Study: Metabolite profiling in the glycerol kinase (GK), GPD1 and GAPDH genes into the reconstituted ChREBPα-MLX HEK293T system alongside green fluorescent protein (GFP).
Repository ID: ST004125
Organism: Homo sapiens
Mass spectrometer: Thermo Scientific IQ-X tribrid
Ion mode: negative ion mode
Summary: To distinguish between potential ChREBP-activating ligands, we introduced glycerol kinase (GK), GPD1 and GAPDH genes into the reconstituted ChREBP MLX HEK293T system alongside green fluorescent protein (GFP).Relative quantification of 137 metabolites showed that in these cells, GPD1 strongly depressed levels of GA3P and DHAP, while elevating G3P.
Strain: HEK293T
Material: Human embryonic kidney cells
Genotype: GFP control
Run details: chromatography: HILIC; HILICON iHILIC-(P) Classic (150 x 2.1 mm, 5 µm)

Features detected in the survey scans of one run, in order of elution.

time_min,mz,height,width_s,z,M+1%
15.50,126.031,4.4e4,15,-,-
15.50,97.029,1.6e4,161,-,-
15.53,112.986,8.9e4,16,-,-
15.53,82.030,3.5e4,160,-,-
15.56,134.047,1.3e5,18,-,-
15.56,115.004,1.5e4,15,-,-
15.64,125.024,2.1e4,160,-,-
15.67,123.902,1.7e4,160,-,-
15.67,143.035,1.6e4,160,-,-
15.69,116.072,8.1e4,160,-,-
15.72,188.939,4.4e4,7,-,-
15.72,310.877,2.6e4,7,-,-
15.72,228.932,2.5e4,7,-,-
15.77,135.045,2.5e4,160,-,-
15.80,95.980,6.0e4,55,-,-
15.80,306.076,3.8e4,156,-,-
15.80,91.030,2.9e4,160,-,-
15.83,101.024,7.5e4,44,-,-
15.83,248.973,5.8e4,158,-,-
15.88,306.171,1.5e4,158,-,-
15.91,98.967,5.9e4,37,-,-
15.91,126.031,5.0e4,24,-,-
15.91,224.165,4.4e4,160,-,-
15.91,85.004,2.1e4,158,-,-
15.96,145.098,2.7e4,160,-,-
15.96,94.983,2.7e4,155,-,-
15.99,85.029,2.2e4,160,-,-
15.99,145.062,1.3e4,156,-,-
16.02,126.031,4.7e4,6,-,-
16.02,113.024,2.0e4,160,-,-
16.05,134.047,1.4e5,44,-,-
16.07,130.087,9.3e4,161,-,-
16.07,84.009,1.7e4,160,-,-
16.10,114.902,2.2e4,160,-,-
16.10,115.004,1.7e4,34,-,-
16.13,121.041,8.3e4,148,-,-
16.13,101.024,7.3e4,10,-,-
16.13,283.264,1.9e4,155,-,-
16.13,157.123,1.5e4,160,-,-
16.15,126.031,5.3e4,15,-,-
